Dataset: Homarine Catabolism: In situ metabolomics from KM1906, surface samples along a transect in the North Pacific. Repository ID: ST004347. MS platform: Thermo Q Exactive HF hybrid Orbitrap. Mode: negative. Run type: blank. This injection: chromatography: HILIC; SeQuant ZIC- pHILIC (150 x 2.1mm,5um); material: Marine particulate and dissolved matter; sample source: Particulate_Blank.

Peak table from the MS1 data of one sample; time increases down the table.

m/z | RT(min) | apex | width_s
87.008 | 13.29 | 6.0e4 | 63
157.997 | 13.29 | 5.3e4 | 9
112.998 | 13.29 | 4.5e4 | 21
215.081 | 13.30 | 4.8e4 | 15
75.008 | 13.32 | 1.4e5 | 41
102.055 | 13.32 | 4.4e4 | 7
156.000 | 13.33 | 2.2e5 | 160
95.028 | 13.33 | 6.3e4 | 17
124.000 | 13.33 | 4.8e4 | 16
123.955 | 13.35 | 4.1e4 | 16
61.018 | 13.36 | 3.1e5 | 5
211.912 | 13.36 | 3.0e5 | 14
147.067 | 13.36 | 1.3e5 | 18
212.240 | 13.36 | 1.2e5 | 11
94.931 | 13.36 | 8.2e4 | 18
61.969 | 13.36 | 5.8e4 | 8
120.056 | 13.38 | 2.6e5 | 17
177.078 | 13.38 | 8.1e4 | 14
157.000 | 13.38 | 6.4e4 | 60
61.027 | 13.38 | 5.6e4 | 22
71.013 | 13.38 | 4.7e4 | 6
137.035 | 13.39 | 6.4e4 | 25
220.945 | 13.39 | 5.7e4 | 12
230.967 | 13.39 | 4.9e4 | 11
238.949 | 13.41 | 6.5e4 | 29
117.018 | 13.41 | 6.1e4 | 7
137.940 | 13.41 | 4.5e4 | 6
131.035 | 13.44 | 2.9e5 | 10
130.040 | 13.44 | 2.5e5 | 7
118.040 | 13.44 | 2.4e5 | 8
122.035 | 13.44 | 2.2e5 | 9
212.235 | 13.44 | 2.0e5 | 24
133.051 | 13.44 | 1.9e5 | 9
189.078 | 13.44 | 1.4e5 | 11
124.051 | 13.44 | 1.3e5 | 17
90.009 | 13.44 | 1.2e5 | 14
135.055 | 13.44 | 9.7e4 | 11
114.019 | 13.44 | 8.6e4 | 23
173.083 | 13.44 | 8.1e4 | 15
160.051 | 13.44 | 7.7e4 | 14
99.019 | 13.44 | 7.5e4 | 30
198.078 | 13.44 | 6.6e4 | 16
129.055 | 13.44 | 6.5e4 | 103
135.970 | 13.44 | 5.5e4 | 21
133.059 | 13.44 | 5.0e4 | 8
151.039 | 13.44 | 4.3e4 | 7
134.035 | 13.47 | 2.2e5 | 5
186.078 | 13.47 | 1.4e5 | 16
175.062 | 13.47 | 1.2e5 | 11
190.073 | 13.47 | 8.5e4 | 12
187.062 | 13.47 | 8.0e4 | 14
215.082 | 13.47 | 5.8e4 | 14
116.024 | 13.47 | 5.2e4 | 7
114.934 | 13.47 | 4.1e4 | 11
180.958 | 13.48 | 6.9e4 | 26
192.972 | 13.50 | 2.3e5 | 126
207.953 | 13.50 | 8.5e4 | 52
146.024 | 13.50 | 7.1e4 | 16
76.997 | 13.50 | 6.5e4 | 82
112.998 | 13.50 | 5.7e4 | 10
61.018 | 13.51 | 2.0e5 | 9
187.097 | 13.51 | 4.1e4 | 6
163.062 | 13.54 | 2.0e5 | 5
107.024 | 13.54 | 1.4e5 | 13
93.008 | 13.54 | 1.2e5 | 11
82.029 | 13.56 | 3.0e5 | 5
136.051 | 13.56 | 2.7e5 | 10
148.051 | 13.56 | 2.4e5 | 14
81.045 | 13.56 | 2.4e5 | 6
82.040 | 13.56 | 2.3e5 | 10
86.024 | 13.56 | 2.0e5 | 10
123.055 | 13.56 | 1.9e5 | 5
110.035 | 13.56 | 1.4e5 | 7
138.066 | 13.56 | 1.4e5 | 11
67.029 | 13.56 | 1.4e5 | 5
108.019 | 13.56 | 1.2e5 | 20
111.055 | 13.56 | 1.2e5 | 18
96.008 | 13.56 | 1.1e5 | 40
162.067 | 13.56 | 1.0e5 | 14
191.975 | 13.57 | 2.2e5 | 117
157.000 | 13.57 | 5.6e4 | 11
171.991 | 13.59 | 7.9e4 | 17
117.018 | 13.59 | 7.7e4 | 11
142.962 | 13.59 | 7.1e4 | 33
63.961 | 13.59 | 5.8e4 | 32
95.975 | 13.59 | 5.6e4 | 15
206.163 | 13.60 | 5.4e4 | 8
136.978 | 13.62 | 5.1e4 | 59
87.008 | 13.64 | 6.4e4 | 16
238.949 | 13.64 | 5.7e4 | 14
367.036 | 13.65 | 2.8e5 | 34
235.121 | 13.67 | 6.3e4 | 14
135.035 | 13.67 | 5.3e4 | 8
92.024 | 13.70 | 2.1e5 | 5
118.040 | 13.71 | 1.5e5 | 5
186.078 | 13.71 | 1.3e5 | 5
368.040 | 13.71 | 5.2e4 | 10
94.029 | 13.71 | 4.4e4 | 5
222.930 | 13.73 | 8.7e4 | 34
61.036 | 13.73 | 5.6e4 | 14
134.984 | 13.73 | 4.8e4 | 13
258.944 | 13.74 | 6.3e4 | 17
188.954 | 13.74 | 5.9e4 | 13
180.958 | 13.76 | 7.3e4 | 22
283.631 | 13.76 | 3.9e4 | 5
61.998 | 13.77 | 1.9e5 | 251
206.952 | 13.82 | 3.0e5 | 92
122.035 | 13.83 | 1.4e5 | 8
124.051 | 13.83 | 9.8e4 | 9
107.024 | 13.83 | 9.6e4 | 10
193.973 | 13.83 | 9.3e4 | 24
108.019 | 13.83 | 7.0e4 | 9
114.935 | 13.83 | 5.7e4 | 14
120.056 | 13.85 | 2.7e5 | 6
148.051 | 13.85 | 1.9e5 | 16
134.035 | 13.85 | 1.6e5 | 14
147.067 | 13.85 | 1.3e5 | 6
107.043 | 13.85 | 1.2e5 | 8
227.022 | 13.85 | 1.2e5 | 5
162.066 | 13.85 | 8.5e4 | 6
146.024 | 13.85 | 7.4e4 | 12
112.985 | 13.85 | 6.5e4 | 8
118.040 | 13.86 | 1.7e5 | 5
212.132 | 13.86 | 1.1e5 | 15
157.000 | 13.86 | 6.5e4 | 15
145.051 | 13.88 | 2.8e5 | 9
150.066 | 13.88 | 1.3e5 | 15
102.988 | 13.88 | 7.5e4 | 98
117.018 | 13.88 | 7.2e4 | 10
172.062 | 13.88 | 7.1e4 | 4
74.024 | 13.88 | 6.4e4 | 11
194.970 | 13.88 | 3.9e4 | 10
136.051 | 13.89 | 2.1e5 | 8
163.062 | 13.89 | 2.0e5 | 6
65.013 | 13.89 | 2.0e5 | 8
157.051 | 13.89 | 1.8e5 | 6
95.024 | 13.89 | 1.6e5 | 5
66.009 | 13.89 | 1.5e5 | 8
159.067 | 13.89 | 1.2e5 | 12
186.078 | 13.89 | 1.2e5 | 9
149.046 | 13.89 | 1.0e5 | 10
111.055 | 13.89 | 8.1e4 | 9
214.934 | 13.89 | 7.2e4 | 21
135.970 | 13.89 | 6.0e4 | 15
93.020 | 13.89 | 5.9e4 | 8
173.083 | 13.89 | 4.1e4 | 5
170.027 | 13.94 | 5.1e4 | 9
283.638 | 13.95 | 7.7e4 | 282
61.017 | 13.97 | 2.0e5 | 5
171.067 | 13.98 | 2.2e5 | 7
196.928 | 14.00 | 1.4e5 | 5
348.903 | 14.03 | 3.0e5 | 4
212.132 | 14.03 | 1.0e5 | 6
210.908 | 14.04 | 3.0e5 | 30
325.849 | 14.04 | 1.6e5 | 9
94.963 | 14.04 | 8.2e4 | 25
211.912 | 14.06 | 3.1e5 | 24
138.970 | 14.06 | 2.9e5 | 6
196.885 | 14.06 | 2.2e5 | 6
228.070 | 14.10 | 1.8e5 | 27
61.115 | 14.12 | 1.5e5 | 10
211.278 | 14.12 | 1.4e5 | 10
156.926 | 14.13 | 1.8e5 | 9
141.000 | 14.15 | 2.9e5 | 253
274.888 | 14.15 | 2.4e5 | 4
272.855 | 14.18 | 2.8e5 | 18
115.039 | 14.18 | 1.7e5 | 22
292.895 | 14.19 | 2.8e5 | 11
258.874 | 14.19 | 1.6e5 | 10
61.998 | 14.21 | 2.0e5 | 14
434.801 | 14.22 | 2.9e5 | 21
129.091 | 14.22 | 2.0e5 | 5
198.919 | 14.22 | 1.8e5 | 19
532.769 | 14.24 | 3.0e5 | 20
95.951 | 14.24 | 2.6e5 | 11
96.870 | 14.24 | 1.9e5 | 11
434.815 | 14.25 | 2.2e5 | 23
218.905 | 14.25 | 1.5e5 | 6
412.832 | 14.27 | 3.1e5 | 9
196.885 | 14.28 | 2.4e5 | 17
100.959 | 14.28 | 1.9e5 | 5
470.885 | 14.30 | 2.0e5 | 18
75.008 | 14.30 | 1.6e5 | 18
274.888 | 14.30 | 1.5e5 | 14
96.888 | 14.30 | 1.2e5 | 7
101.060 | 14.31 | 2.8e5 | 213
258.874 | 14.31 | 2.0e5 | 11
227.026 | 14.33 | 2.0e5 | 14
81.952 | 14.33 | 1.9e5 | 20
82.029 | 14.34 | 2.5e5 | 10
211.278 | 14.34 | 1.5e5 | 16
238.879 | 14.36 | 3.2e5 | 24
61.115 | 14.36 | 2.2e5 | 11
212.877 | 14.36 | 1.4e5 | 15
61.017 | 14.38 | 2.3e5 | 12
77.968 | 14.38 | 1.6e5 | 102
436.798 | 14.38 | 1.2e5 | 7
138.019 | 14.38 | 1.1e5 | 13
61.001 | 14.39 | 2.6e5 | 96
284.268 | 14.39 | 1.4e5 | 21
